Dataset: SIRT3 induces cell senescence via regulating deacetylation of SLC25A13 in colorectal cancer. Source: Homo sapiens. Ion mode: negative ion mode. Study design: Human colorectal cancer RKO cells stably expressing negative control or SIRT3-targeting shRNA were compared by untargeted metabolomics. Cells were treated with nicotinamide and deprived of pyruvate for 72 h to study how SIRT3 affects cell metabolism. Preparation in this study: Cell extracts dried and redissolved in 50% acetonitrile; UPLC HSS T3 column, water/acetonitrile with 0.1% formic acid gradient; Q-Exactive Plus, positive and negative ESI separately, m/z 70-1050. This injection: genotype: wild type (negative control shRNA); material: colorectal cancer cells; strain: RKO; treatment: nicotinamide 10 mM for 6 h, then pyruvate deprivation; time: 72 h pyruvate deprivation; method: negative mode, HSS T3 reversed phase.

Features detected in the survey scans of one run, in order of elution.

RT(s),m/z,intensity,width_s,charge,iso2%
831,381.7852,1.7e5,8,-,-
831,289.0666,1.7e5,20,-,-
831,183.9326,1.6e5,6,-,-
831,131.9136,1.6e5,8,-,-
832,606.0718,7.7e5,10,1,-
832,278.8398,6.4e5,6,-,-
832,333.7675,5.2e5,10,-,-
832,162.9119,3.0e5,11,-,-
832,96.8358,2.5e5,6,-,-
832,218.8157,2.5e5,7,-,-
833,276.8665,6.8e5,7,-,-
833,286.8954,3.0e5,6,-,-
833,323.0272,3.0e5,15,-,-
833,258.9004,2.0e5,5,-,-
835,122.0340,3.3e5,19,-,-
835,134.0341,2.7e5,24,-,-
835,163.9270,2.6e5,25,-,-
835,93.0075,2.2e5,17,-,-
836,631.9358,1.6e6,12,1,7
836,146.9641,3.8e5,20,-,-
836,320.8849,2.5e5,21,-,-
836,321.8707,1.6e5,15,-,-
836,576.9078,1.6e5,18,-,-
838,122.8922,8.7e5,51,-,-
839,107.0232,4.1e5,20,-,-
839,82.0279,3.1e5,20,-,-
839,375.8416,1.6e5,20,-,-
840,109.0388,1.3e6,32,-,-
840,148.0498,3.1e5,18,-,-
840,140.0447,2.4e5,25,-,-
840,164.0447,2.3e5,22,-,-
840,127.0494,1.9e5,21,-,-
840,129.9739,1.9e5,25,-,-
841,110.0341,1.9e5,40,-,-
841,119.0232,1.6e5,13,-,-
842,125.0338,5.5e5,25,-,-
842,123.0181,2.4e5,29,-,-
843,136.0497,4.2e5,24,-,-
843,155.0444,2.6e5,20,-,-
843,98.9472,2.2e5,16,-,-
844,103.9183,1.9e6,24,-,-
844,86.0229,3.1e5,30,-,-
844,129.0286,2.6e5,40,-,-
844,152.0447,2.4e5,22,-,-
844,180.0398,1.8e5,20,-,-
844,138.0290,1.7e5,25,-,-
848,84.0072,8.7e5,30,-,-
848,141.0287,5.6e5,39,-,-
848,113.0337,4.5e5,31,-,-
848,96.0072,4.4e5,31,-,-
852,88.0021,1.4e6,57,-,-
852,169.0237,1.7e5,32,-,-
855,96.9677,1.8e6,54,-,-
856,130.0127,2.1e5,35,-,-
857,118.0127,1.7e5,39,-,-
859,103.0018,2.3e5,39,-,-
865,100.0021,1.2e6,58,-,-
867,101.0225,1.9e6,55,-,-
867,91.0018,9.2e5,10,-,-
867,130.0491,7.2e5,69,-,-
874,101.0225,1.9e6,8,-,-
874,127.0130,1.4e6,98,-,-
875,129.0174,8.7e5,11,-,-
879,101.0225,1.9e6,4,-,-
883,101.0225,1.9e6,6,-,-
883,91.0018,9.6e5,7,-,-
886,127.0130,1.5e6,16,-,-
889,91.0018,9.2e5,5,-,-
892,103.9183,1.3e6,22,-,-
895,91.0018,7.5e5,4,-,-
